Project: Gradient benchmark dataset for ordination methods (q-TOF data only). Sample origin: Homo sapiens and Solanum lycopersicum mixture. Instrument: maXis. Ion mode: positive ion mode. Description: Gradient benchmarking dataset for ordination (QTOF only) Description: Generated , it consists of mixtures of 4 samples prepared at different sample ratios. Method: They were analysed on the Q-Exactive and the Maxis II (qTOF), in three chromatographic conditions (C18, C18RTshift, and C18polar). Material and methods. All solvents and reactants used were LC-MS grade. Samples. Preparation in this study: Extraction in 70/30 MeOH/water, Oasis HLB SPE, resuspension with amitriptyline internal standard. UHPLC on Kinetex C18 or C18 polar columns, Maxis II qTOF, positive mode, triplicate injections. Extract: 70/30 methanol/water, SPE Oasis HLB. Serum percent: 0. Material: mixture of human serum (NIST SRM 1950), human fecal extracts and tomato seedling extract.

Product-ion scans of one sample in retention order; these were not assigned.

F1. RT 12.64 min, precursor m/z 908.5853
<m_z>251.8125 264.2626 516.3024 517.3034 617.4613 905.6395 908.5953</m_z>
<int>0.054 0.061 0.110 0.087 0.088 0.056 1.000</int>

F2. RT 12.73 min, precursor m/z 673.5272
<m_z>145.0989 147.1142 149.1313 163.1482 193.1188 199.1460 201.1645 213.1629 215.1792 227.1430 245.1537 246.1539 265.2511 309.2567 310.2593 319.2425 337.2511 338.2551 355.2630 356.2663 357.2758 373.2746</m_z>
<int>0.093 0.049 0.044 0.046 0.044 0.037 0.036 0.047 0.066 0.097 0.181 0.042 0.041 0.553 0.144 0.077 0.425 0.098 1.000 0.249 0.080 0.069</int>

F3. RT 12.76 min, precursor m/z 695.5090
<m_z>93.0624 171.1201 177.1294 184.8881 283.2369 301.2495 303.2701 319.2307 321.2372 323.2550 326.2975 337.1958 337.2342 357.2801 395.2623 396.2649 401.2646 552.4903 552.5336 553.5427 693.4412 693.5128</m_z>
<int>0.370 0.297 0.349 0.309 0.318 0.427 0.303 0.449 0.597 0.861 0.376 0.273 0.330 0.261 0.885 0.658 0.370 0.261 0.679 0.485 0.352 1.000</int>

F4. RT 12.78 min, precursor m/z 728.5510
<m_z>105.0692 135.1155 161.1344 184.0734 259.2413 264.2689 272.2563 276.2679 277.2708 278.2648 294.2731 315.2253 339.3071 350.3060 368.3154 530.4917 532.4993 548.5021 685.4301 686.4353 687.4535 710.5498</m_z>
<int>0.116 0.080 0.075 0.139 0.271 0.131 0.227 1.000 0.192 0.070 0.123 0.061 0.055 0.066 0.136 0.139 0.076 0.143 0.430 0.281 0.130 0.093</int>

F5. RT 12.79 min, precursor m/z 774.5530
<m_z>86.0610 121.1018 149.1316 173.0215 177.1308 184.0707 239.2437 283.2458 303.2744 313.2280 313.2729 314.2755 321.1777 346.3058 364.3216 365.3224 382.3256 436.2680 454.2895 496.3019 497.3085 771.5453</m_z>
<int>0.142 0.075 0.062 0.062 0.060 0.103 0.065 0.071 0.083 0.082 0.746 0.306 0.058 0.061 1.000 0.207 0.065 0.065 0.096 0.147 0.057 0.080</int>

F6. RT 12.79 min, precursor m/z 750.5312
<m_z>145.0973 151.0770 184.0691 201.1303 215.1608 221.0784 233.1548 324.0907 357.2784 373.2721 466.2456 469.3168 496.3288 575.4946 709.3738 747.5603</m_z>
<int>0.740 0.638 1.000 0.898 0.622 0.827 0.646 0.614 0.677 0.780 0.827 0.787 0.772 0.606 0.693 0.717</int>

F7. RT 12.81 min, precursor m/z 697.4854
<m_z>107.0446 121.1001 125.0262 184.0708 209.0797 221.2223 250.2493 256.2621 262.2525 263.2523 264.2687 280.2629 319.2215 341.2538 401.2651 402.2709 417.2490 500.4688 518.4832 680.5286 695.4636 695.5216</m_z>
<int>0.067 0.043 0.128 0.054 0.052 0.076 0.129 0.077 1.000 0.141 0.049 0.216 0.069 0.063 0.759 0.259 0.053 0.078 0.116 0.044 0.101 0.336</int>

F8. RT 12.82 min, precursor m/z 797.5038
<m_z>95.0860 127.0403 151.0550 184.0750 193.0793 219.1356 339.2948 353.2389 364.3299 386.2986 402.2693 433.2358 476.2833 477.2700 519.2916 520.3054 538.5079 539.5283 629.4949 630.4713 679.5154 795.5279</m_z>
<int>0.122 0.115 0.124 0.253 0.113 0.126 0.168 0.117 0.159 0.151 0.151 0.313 0.115 0.143 1.000 0.181 0.162 0.159 0.122 0.166 0.126 0.319</int>

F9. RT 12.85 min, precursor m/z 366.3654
<m_z>95.0818 135.1149 163.0710 284.2941 285.1316 285.2948 366.3697</m_z>
<int>0.048 0.039 0.052 1.000 0.045 0.167 0.105</int>

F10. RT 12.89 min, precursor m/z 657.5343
<m_z>107.0833 109.0993 135.1128 147.1166 149.1297 161.1327 163.1467 181.1216 189.1661 195.1381 201.1627 203.1776 215.1738 229.1937 243.2091 247.1680 247.2405 249.1856 261.1814 265.2479 357.2769 358.2830</m_z>
<int>0.048 0.055 0.070 0.086 0.061 0.078 0.061 0.047 0.043 0.068 0.103 0.043 0.069 0.044 0.047 0.065 0.070 0.061 0.116 0.097 1.000 0.258</int>

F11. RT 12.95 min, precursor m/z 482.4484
<m_z>112.1167 200.2041 208.2062 226.2132 228.2266 236.2391 252.2744 264.2695 265.2693 266.2793 282.2855 283.2275 382.6896</m_z>
<int>0.070 0.096 1.000 0.161 0.069 0.339 0.158 0.516 0.110 0.056 0.101 0.052 0.069</int>

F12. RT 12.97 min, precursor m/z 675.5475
<m_z>95.0850 123.0411 133.0958 135.1148 161.1303 175.1486 187.1450 207.1343 221.1554 229.1964 243.2100 261.1862 265.1952 265.2546 275.1968 283.2557 321.2590 355.2593 357.2776 358.2772 613.4968 673.5000</m_z>
<int>0.116 0.084 0.071 0.151 0.156 0.071 0.076 0.073 0.189 0.082 0.068 0.073 0.065 0.091 0.078 0.069 0.078 0.073 1.000 0.240 0.071 0.086</int>

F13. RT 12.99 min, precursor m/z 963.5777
<m_z>209.0759 683.3638 684.3736</m_z>
<int>0.332 1.000 0.466</int>

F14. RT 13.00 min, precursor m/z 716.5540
<m_z>168.1066 236.2462 252.2700 253.2712 264.2156 264.2680 265.2714 272.2423 282.2794 305.1688 306.1793 339.1717 414.3021 415.2964 433.2574 506.4959 518.4910 519.5007 536.5050 537.5063 698.5621 713.5393</m_z>
<int>0.026 0.033 0.166 0.036 0.027 1.000 0.174 0.036 0.076 0.131 0.030 0.028 0.029 0.044 0.088 0.037 0.172 0.039 0.049 0.034 0.044 0.030</int>

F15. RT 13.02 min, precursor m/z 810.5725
<m_z>121.1009 136.0343 161.1323 184.0719 201.1625 203.1449 215.1820 225.1682 227.1754 229.1949 236.0843 321.2554 339.2698 340.2695 356.1895 397.2215 492.2423 492.3105 493.3142 494.3089 510.3126 807.5662</m_z>
<int>0.073 0.049 0.053 0.622 0.105 0.065 0.055 0.062 0.058 0.057 0.047 0.223 0.167 0.093 0.046 0.063 0.073 1.000 0.392 0.099 0.062 0.064</int>

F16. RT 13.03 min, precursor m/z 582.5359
<m_z>97.0978 119.0800 123.0433 145.1039 151.0096 165.0855 195.0949 197.0801 223.0907 251.1191 252.2667 264.2675 265.2736 266.2686 282.2802 283.2727 475.9890 558.0185 564.5376 565.5324</m_z>
<int>0.058 0.041 0.069 0.035 0.029 0.029 0.033 0.030 0.029 0.030 0.163 1.000 0.096 0.040 0.222 0.048 0.039 0.137 0.033 0.041</int>

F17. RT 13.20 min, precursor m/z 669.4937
<m_z>87.0433 307.2278 454.7788 609.5022 622.0193 648.4274</m_z>
<int>0.535 0.847 0.503 0.490 1.000 0.560</int>

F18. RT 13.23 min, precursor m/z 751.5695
<m_z>109.1012 135.1174 163.1461 177.1678 190.9050 195.1378 209.1505 215.1774 221.1508 229.1914 235.1684 247.1704 264.1321 275.1973 339.2717 341.2802 345.1624 357.2772 358.2803 359.2924 647.4062 648.4308</m_z>
<int>0.056 0.055 0.063 0.059 0.052 0.048 0.046 0.054 0.093 0.079 0.088 0.067 0.092 0.085 0.056 0.047 0.165 1.000 0.335 0.121 0.048 0.066</int>

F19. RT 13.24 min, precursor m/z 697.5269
<m_z>107.0848 133.0951 158.0841 163.1445 177.1244 189.1666 201.1608 205.0807 211.1424 215.1753 216.1788 243.1789 264.2724 275.1558 323.2521 339.2660 340.2672 377.2444 401.2649 414.2994 416.3108 694.5299</m_z>
<int>0.347 0.269 0.206 0.263 0.236 0.232 0.724 0.223 0.280 0.335 0.297 0.274 0.219 0.204 0.512 0.351 0.305 0.204 0.808 1.000 0.221 0.267</int>

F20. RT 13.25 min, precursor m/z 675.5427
<m_z>135.1145 149.1323 161.1310 163.1474 175.1469 181.1216 193.1235 195.1360 201.1627 215.1781 221.1533 247.1700 247.2408 261.1839 265.2533 275.1990 283.2625 311.2727 321.2547 339.2697 357.2776 358.2811</m_z>
<int>0.038 0.054 0.061 0.049 0.048 0.043 0.045 0.065 0.056 0.055 0.050 0.066 0.062 0.098 0.098 0.052 0.069 0.051 0.066 0.120 1.000 0.242</int>

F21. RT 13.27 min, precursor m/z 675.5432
<m_z>135.1161 147.1160 149.1306 161.1314 163.1472 175.1475 195.1383 201.1623 215.1780 221.1526 247.1685 247.2400 261.1832 265.2523 275.1989 283.2609 311.2732 321.2581 339.2679 340.2714 357.2777 358.2816</m_z>
<int>0.061 0.056 0.066 0.048 0.054 0.042 0.052 0.042 0.064 0.057 0.080 0.057 0.080 0.095 0.066 0.043 0.072 0.061 0.135 0.046 1.000 0.248</int>

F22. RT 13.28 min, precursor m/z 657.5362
<m_z>119.0854 135.1109 163.1469 169.1041 175.1461 185.1395 201.1599 211.1507 215.1655 229.1950 247.1655 247.2391 261.1823 275.2026 321.2615 323.2505 339.2680 357.2766 358.2837 359.2527 360.2604 655.4693</m_z>
<int>0.088 0.084 0.080 0.071 0.071 0.069 0.082 0.086 0.076 0.071 0.136 0.133 0.069 0.086 0.062 0.112 0.082 0.449 0.139 1.000 0.114 0.065</int>

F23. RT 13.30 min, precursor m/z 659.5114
<m_z>95.0844 149.1302 189.1686 193.0843 202.1690 203.1745 209.1503 215.1733 221.1539 247.1696 249.1818 266.2516 275.2011 323.2533 357.2826 359.2567 360.2614 495.2687 551.3290 607.3821 641.5181 657.4918</m_z>
<int>0.051 0.060 0.051 0.072 0.049 0.059 0.055 0.075 0.048 0.046 0.049 0.056 0.059 0.071 0.317 1.000 0.215 0.288 0.126 0.064 0.049 0.065</int>

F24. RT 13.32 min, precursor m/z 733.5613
<m_z>95.0861 121.0976 123.1150 135.1149 149.1311 163.1474 175.1462 181.1205 189.1642 195.1356 203.1766 209.1512 215.1777 221.1529 235.1691 263.2064 339.2672 357.2360 357.2798 358.2798 359.2923 360.2973</m_z>
<int>0.057 0.062 0.051 0.155 0.096 0.051 0.045 0.083 0.048 0.141 0.048 0.058 0.058 0.061 0.064 0.043 0.062 0.065 1.000 0.247 0.376 0.079</int>

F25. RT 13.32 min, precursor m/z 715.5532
<m_z>121.1026 135.1133 149.1294 163.1453 177.1614 189.1602 195.1373 203.1831 205.1569 209.1542 217.1975 221.1521 263.2008 277.2162 323.2721 341.2854 357.2783 358.2785 359.2934 360.2963 416.3166 431.2354</m_z>
<int>0.069 0.141 0.182 0.091 0.095 0.069 0.148 0.066 0.104 0.102 0.103 0.111 0.117 0.074 0.087 0.071 1.000 0.215 0.614 0.140 0.091 0.065</int>

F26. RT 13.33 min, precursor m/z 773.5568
<m_z>179.0645 184.0682 191.1031 218.9111 295.1601 299.2527 332.2868 357.2841 358.2834 359.2977 365.1838 386.9169 415.2792 416.2831 433.2841 437.2078 601.5103 771.2653 771.5473</m_z>
<int>0.170 0.260 0.170 0.147 0.141 0.170 0.159 0.260 0.313 0.233 0.138 0.157 1.000 0.270 0.208 0.163 0.161 0.145 0.233</int>

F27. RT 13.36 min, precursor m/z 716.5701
<m_z>95.0804 135.1157 149.1315 161.1312 177.1255 195.1382 203.1803 213.1642 219.1778 226.1441 247.2411 265.2492 320.2242 323.2713 324.2795 341.2822 342.2810 357.2784 358.2792 359.2954 416.3162 417.3156</m_z>
<int>0.047 0.078 0.079 0.062 0.062 0.059 0.074 0.081 0.046 0.046 0.057 0.070 0.058 0.379 0.114 0.528 0.131 0.242 0.080 0.180 1.000 0.285</int>

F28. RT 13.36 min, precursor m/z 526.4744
<m_z>109.1004 121.0945 123.0432 196.2054 209.0760 224.2370 225.2390 236.2371 237.1426 237.2392 238.2492 254.2467 255.2509 264.2693 478.4658</m_z>
<int>0.029 0.016 0.021 0.018 0.019 0.296 0.048 1.000 0.013 0.171 0.024 0.240 0.044 0.024 0.014</int>

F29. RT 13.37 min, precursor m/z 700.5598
<m_z>123.0389 135.0769 252.2694 253.2728 256.2596 264.2676 265.2716 266.2787 282.2798 283.2795 401.2676 502.4918 503.4990 504.5179 520.5109 573.4840 574.4951 639.4933 682.5494 683.5635 697.5266 698.5405</m_z>
<int>0.013 0.012 0.117 0.024 0.025 1.000 0.190 0.019 0.104 0.018 0.048 0.041 0.014 0.024 0.085 0.017 0.013 0.011 0.022 0.019 0.032 0.016</int>

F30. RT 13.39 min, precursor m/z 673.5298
<m_z>107.0812 123.1182 141.1246 149.1336 163.1496 179.1418 203.1817 215.1808 221.1548 245.2232 247.1721 253.2509 263.2410 281.2473 299.2577 300.2645 311.2763 321.2571 339.2596 357.2772 358.2830 375.2561</m_z>
<int>0.116 0.092 0.181 0.090 0.102 0.097 0.095 0.121 0.141 0.138 0.116 0.187 0.091 0.151 0.578 0.130 0.119 0.093 0.165 1.000 0.182 0.099</int>

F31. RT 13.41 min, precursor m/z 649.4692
<m_z>121.0979 137.0606 153.0520 173.1190 191.1409 267.2526 302.2967 334.2363 346.2561 396.2005 396.2283 403.2537 421.2617 422.2666 457.2664 562.4457 563.4520 631.4610 647.4243 647.4722 647.5226 649.4755</m_z>
<int>0.062 0.059 0.051 0.050 0.082 0.049 0.050 0.093 0.059 0.081 0.049 0.070 0.240 0.073 0.048 0.156 0.082 0.082 0.106 0.078 0.053 1.000</int>

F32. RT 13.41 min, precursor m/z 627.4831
<m_z>106.0496 135.1177 137.0598 145.0575 203.1411 237.2219 252.2321 266.2477 294.2332 295.2483 312.2570 349.2286 382.2846 399.2741 457.9881 540.0018 542.0065 560.0171 561.0367 602.3959 624.0374 625.0361</m_z>
<int>0.146 0.072 0.095 0.232 0.065 0.639 0.141 0.412 0.101 0.121 0.084 0.067 0.108 0.085 0.081 0.084 0.182 0.092 0.069 0.064 1.000 0.404</int>

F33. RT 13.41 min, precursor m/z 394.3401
<m_z>109.0980 134.0960 322.2516 323.2600 335.1822 336.0880</m_z>
<int>0.160 1.000 0.344 0.193 0.136 0.128</int>

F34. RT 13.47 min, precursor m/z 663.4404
<m_z>123.0411 137.1314 177.0909 279.2269 327.0801 363.1675 383.1382 384.1419 439.2032 440.1988 494.4951 495.1845 495.2659 496.2710 497.2581 551.3212 552.3344 553.3324 607.3868 608.3947 609.3896 663.4410</m_z>
<int>0.039 0.042 0.056 0.047 0.046 0.050 0.117 0.043 0.367 0.084 0.053 0.039 1.000 0.368 0.059 0.542 0.110 0.039 0.253 0.111 0.058 0.139</int>

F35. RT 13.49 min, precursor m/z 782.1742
<m_z>167.0544 184.0730 185.0778 223.0635 285.0099 286.0198 287.0047 299.0624 300.0522 301.0619 356.0732 357.0673 358.0644 359.0277 360.0302 361.0342 363.0349 373.0941 374.1041 431.0833 605.3730 780.5708</m_z>
<int>0.030 1.000 0.089 0.049 0.022 0.033 0.043 0.060 0.037 0.044 0.049 0.141 0.058 0.020 0.029 0.027 0.020 0.037 0.036 0.022 0.022 0.025</int>

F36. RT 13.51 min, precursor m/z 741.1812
<m_z>147.0673 149.0437 167.0547 221.0840 225.0425 226.0427 239.0952 240.0953 281.0515 285.0096 299.0613 300.0611 301.0570 341.0167 344.9754 355.0678 359.0281 360.0273 361.0270 415.0366 416.0386 429.0905</m_z>
<int>0.058 0.126 0.372 0.072 0.239 0.055 0.246 0.083 0.188 0.124 1.000 0.289 0.130 0.095 0.145 0.146 0.581 0.148 0.077 0.221 0.101 0.076</int>

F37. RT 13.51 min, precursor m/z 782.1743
<m_z>167.0515 184.0730 223.0648 224.0663 225.0459 286.0086 287.0023 299.0615 300.0613 301.0585 302.0646 355.0696 356.0697 357.0682 358.0689 359.0346 359.0636 360.0291 361.0258 362.0223 371.0977 372.1010</m_z>
<int>0.098 1.000 0.124 0.164 0.086 0.086 0.126 0.215 0.188 0.149 0.078 0.243 0.299 0.338 0.239 0.100 0.090 0.105 0.245 0.091 0.124 0.089</int>

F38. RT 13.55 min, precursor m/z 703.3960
<m_z>134.9832 228.1453 401.2652 418.2527 483.2285 497.2758 573.4894 613.3318 631.3223 645.3671 646.3682 647.3054 647.3694 669.3978 671.3836 672.3849 673.3863 685.3981 689.4065 690.3933 700.5073 701.4337</m_z>
<int>0.051 0.148 0.059 0.071 0.114 0.233 0.051 0.053 0.090 0.172 0.109 0.068 0.059 0.065 1.000 0.308 0.105 0.073 0.134 0.101 0.053 0.061</int>

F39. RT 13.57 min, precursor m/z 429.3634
<m_z>109.1030 135.0786 137.0931 139.0741 149.0948 161.0962 163.1113 164.1119 165.0898 166.0925 173.1291 175.1101 177.0915 177.1263 187.1085 191.1055 201.1244 205.1213 210.0855 215.1375 219.1378 233.1542</m_z>
<int>0.059 0.057 0.091 0.054 0.156 0.049 0.136 0.044 1.000 0.129 0.058 0.095 0.271 0.043 0.059 0.242 0.128 0.298 0.042 0.049 0.185 0.066</int>

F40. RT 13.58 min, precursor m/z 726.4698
<m_z>401.2703 439.2070 495.2650 496.2665 513.2382 514.2307 535.3066 538.2794 551.3349 552.3303 569.3002 570.2949 591.3644 592.3677 608.3799 625.3721 647.4185 681.4329 682.4255 685.4351 686.4431 687.4428</m_z>
<int>0.074 0.077 0.139 0.162 0.244 0.104 0.102 0.070 0.072 0.117 0.319 0.082 0.108 0.072 0.091 0.271 0.121 0.158 0.072 1.000 0.384 0.137</int>

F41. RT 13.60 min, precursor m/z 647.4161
<m_z>135.1125 174.9966 347.2648 367.1048 423.1741 479.2349 480.2441 535.2993 536.2962 537.3050 591.3505 592.3569 644.4930 645.5612 647.4218</m_z>
<int>0.052 0.061 0.056 0.077 0.110 0.185 0.167 0.182 0.066 0.057 0.166 0.056 0.068 0.046 1.000</int>

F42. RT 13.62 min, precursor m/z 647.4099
<m_z>91.0534 181.0864 191.1378 261.2138 265.1585 291.0668 307.1125 323.2411 345.1652 367.1074 379.3002 423.1719 424.1728 459.2693 479.2358 480.2311 535.2979 536.3017 537.2961 591.3587 592.3664 645.5006</m_z>
<int>0.072 0.101 0.127 0.068 0.086 0.088 0.098 0.086 0.092 0.140 0.175 0.335 0.105 0.086 0.902 0.270 1.000 0.261 0.067 0.521 0.313 0.071</int>

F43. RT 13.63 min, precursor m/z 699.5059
<m_z>149.0956 184.0713 193.1205 225.0695 315.2264 357.2394 358.2289 401.2628 417.2605 418.2657 440.2380 569.3047 573.4902 625.3607 643.5298 645.3737 671.3976 681.4219 697.5145 699.5151</m_z>
<int>0.082 0.058 0.055 0.078 0.191 0.085 0.074 0.191 1.000 0.352 0.052 0.064 0.061 0.057 0.056 0.056 0.114 0.076 0.188 0.902</int>

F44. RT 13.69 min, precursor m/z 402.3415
<m_z>107.0470 108.0556 110.0700 115.9601 121.0651 121.1026 123.0428 124.0440 136.0506 137.0585 138.0649 139.0704 149.0589 149.0976 150.0657 151.0661 159.0796 163.0747 177.0902 178.0922 191.1051 192.1134</m_z>
<int>0.039 0.058 0.023 0.021 0.032 0.021 0.044 0.025 0.490 0.842 0.349 0.021 0.047 0.054 0.183 0.034 0.029 0.169 1.000 0.108 0.049 0.029</int>

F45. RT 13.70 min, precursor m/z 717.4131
<m_z>228.1451 402.2860 403.2986 416.3042 425.1860 441.2177 481.2515 493.2534 497.2787 498.2856 514.2460 591.3583 630.3478 655.3913 669.4037 670.4091 671.4083 687.4175 688.4193 702.4050 703.4075 704.4028</m_z>
<int>0.099 0.240 0.055 0.105 0.041 0.054 0.075 0.046 0.301 0.073 0.090 0.043 0.047 0.051 1.000 0.645 0.250 0.212 0.092 0.898 0.398 0.143</int>

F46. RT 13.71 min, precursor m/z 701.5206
<m_z>130.1579 147.1175 323.2550 341.2551 342.2437 401.2678 402.2679 403.2680 417.2594 418.2629 522.5333 540.5525 541.5561 573.4769 574.5050 641.5097 642.5109 643.5209 671.3741 699.4139 699.5276 701.5291</m_z>
<int>0.039 0.056 0.127 0.037 0.065 1.000 0.144 0.037 0.093 0.042 0.043 0.037 0.038 0.092 0.046 0.198 0.089 0.049 0.143 0.087 0.107 0.577</int>

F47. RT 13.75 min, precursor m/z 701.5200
<m_z>125.0196 256.2637 323.2566 324.2583 401.2652 402.2674 403.2712 522.5303 573.4758 599.4969 600.5049 641.5123 642.5025 671.3856 698.5433 699.5231</m_z>
<int>0.022 0.015 0.049 0.019 1.000 0.239 0.030 0.015 0.015 0.047 0.010 0.020 0.012 0.019 0.018 0.017</int>

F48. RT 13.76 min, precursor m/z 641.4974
<m_z>106.0498 116.0328 135.1177 145.0595 163.0684 219.2111 237.2202 238.2242 266.2475 267.2512 280.2635 284.2546 294.2431 295.2474 308.2587 312.2583 313.2600 330.2627 381.2721 382.2758 399.2853 400.2910</m_z>
<int>0.130 0.054 0.066 0.603 0.065 0.039 1.000 0.155 0.571 0.109 0.064 0.042 0.423 0.079 0.047 0.158 0.047 0.042 0.340 0.038 0.124 0.048</int>

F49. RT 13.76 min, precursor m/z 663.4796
<m_z>128.0300 301.2479 302.2491 334.2387 383.1336 403.2552 421.2670 422.2770 439.2035 440.2070 495.2638 496.2667 551.3251 552.3267 558.4541 576.4647 577.4699 601.4951 607.3900 608.3993 645.4819 646.4749</m_z>
<int>0.049 0.062 0.046 0.070 0.099 0.100 0.585 0.069 0.383 0.129 1.000 0.305 0.497 0.122 0.072 0.490 0.207 0.052 0.140 0.124 0.177 0.056</int>

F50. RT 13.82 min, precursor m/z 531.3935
<m_z>135.0819 136.0867 137.0916 147.0795 149.0935 164.0805 165.0903 166.0923 205.1216 206.1244 211.1012 238.2505 239.2565 247.0980 256.2644 257.2685 262.2545 265.1053 266.1088 430.3774 431.3820 531.3935</m_z>
<int>0.047 0.064 0.045 0.045 0.083 0.283 1.000 0.130 0.043 0.060 0.041 0.107 0.062 0.048 0.102 0.048 0.043 0.377 0.093 0.414 0.146 0.068</int>

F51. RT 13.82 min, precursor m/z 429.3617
<m_z>131.0850 135.0800 135.1158 139.0740 149.0944 151.0757 163.1109 164.1124 165.0889 166.0940 167.0513 167.0711 173.0923 175.1124 177.0895 177.1297 191.1036 193.0901 204.1220 205.1216 303.2299 427.2941</m_z>
<int>0.067 0.097 0.067 0.116 0.203 0.182 0.156 0.080 1.000 0.141 0.069 0.166 0.090 0.110 0.177 0.081 0.171 0.086 0.079 0.198 0.080 0.085</int>

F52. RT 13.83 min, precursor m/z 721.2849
<m_z>416.3008 439.2029 440.2007 495.2682 496.2716 498.2775 551.3279 552.3352 553.2819 553.3851 554.3878 555.3875 607.3854 608.3975 663.4528 669.4055 670.4022 671.4085 703.4052 704.4277 718.5664 719.5346</m_z>
<int>0.073 0.055 0.073 0.273 0.106 0.052 0.385 0.100 0.053 1.000 0.370 0.070 0.185 0.077 0.067 0.070 0.093 0.060 0.157 0.048 0.049 0.049</int>

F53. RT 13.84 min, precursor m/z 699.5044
<m_z>93.0671 113.0573 125.0083 125.0221 161.1320 171.0979 190.1246 321.2403 322.2380 323.2380 341.2411 401.2655 402.2688 403.2776 415.2494 535.2964 597.4890 598.4855 639.5110 645.3817 648.4309 697.5013</m_z>
<int>0.013 0.019 0.012 0.018 0.011 0.013 0.010 0.455 0.058 0.013 0.011 1.000 0.261 0.029 0.018 0.010 0.060 0.019 0.014 0.012 0.012 0.063</int>

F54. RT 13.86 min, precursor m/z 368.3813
<m_z>130.1581 200.1979 233.2220 256.2661 265.1987 312.3240 313.3277 366.3637 368.3865</m_z>
<int>0.152 0.047 0.043 0.066 0.038 0.277 0.060 0.061 1.000</int>

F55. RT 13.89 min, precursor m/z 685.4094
<m_z>121.1006 169.0275 197.0806 213.1632 237.2252 256.2131 287.1968 309.2601 310.2604 337.2563 355.2634 356.2686 430.2922 496.2572 552.3235 573.4841 574.4968 575.4919 576.4992 664.4426 682.5110 683.4885</m_z>
<int>0.246 0.435 0.189 0.207 0.324 0.212 0.228 0.831 0.412 0.228 0.442 0.223 0.252 0.209 0.198 1.000 0.478 0.306 0.219 0.340 0.349 0.243</int>

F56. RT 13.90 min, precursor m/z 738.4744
<m_z>383.1397 439.1951 454.2888 455.1926 495.2679 496.2654 511.2125 511.2590 512.2572 513.2669 551.3264 567.3231 568.3243 569.3251 607.3865 623.3835 624.3878 625.3941 661.4390 679.4528 680.4469 681.4396</m_z>
<int>0.064 0.127 0.065 0.078 0.202 0.061 0.078 0.768 0.111 0.057 0.162 1.000 0.287 0.108 0.112 0.651 0.309 0.086 0.066 0.458 0.205 0.073</int>

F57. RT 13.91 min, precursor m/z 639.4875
<m_z>106.0488 113.0596 145.0622 177.1678 295.2575 307.1110 321.2353 322.2421 323.2579 337.1891 355.2173 359.2582 365.2684 366.2663 381.2731 395.2495 447.2854 637.5337 639.4939</m_z>
<int>0.077 0.099 0.064 0.071 0.057 0.135 0.302 0.061 0.155 0.058 0.061 0.065 0.242 0.081 0.054 0.058 0.058 0.054 1.000</int>

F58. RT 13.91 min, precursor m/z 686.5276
<m_z>145.1006 163.0715 171.0285 199.1440 211.1423 227.1391 227.1787 237.2216 257.2450 261.2266 307.1165 309.2529 310.2563 321.1987 355.2631 431.2880 431.3244 514.2742 573.4835 574.4818 575.5062 576.5112</m_z>
<int>0.304 0.321 0.165 0.204 0.248 0.287 0.179 0.421 0.304 0.181 0.208 0.454 0.306 0.183 0.479 0.208 0.179 0.175 1.000 0.335 0.364 0.217</int>

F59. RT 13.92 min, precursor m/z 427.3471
<m_z>109.0662 119.0868 137.0965 149.0975 157.0971 163.1127 165.0917 166.0952 175.1102 177.0888 187.1087 189.1268 191.1096 203.1017 204.1117 205.1172 219.1358 233.1558</m_z>
<int>0.056 0.052 0.167 0.094 0.057 0.063 1.000 0.104 0.106 0.097 0.046 0.060 0.115 0.085 0.058 0.206 0.070 0.102</int>

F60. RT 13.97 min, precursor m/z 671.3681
<m_z>135.1164 195.1029 215.1793 221.1167 223.0651 237.1131 292.2573 301.0547 311.2926 319.2379 337.1382 355.0789 365.1579 414.2948 669.5069</m_z>
<int>0.570 0.394 0.391 0.394 0.652 0.297 0.398 0.391 0.315 0.290 0.587 0.584 0.279 0.405 1.000</int>
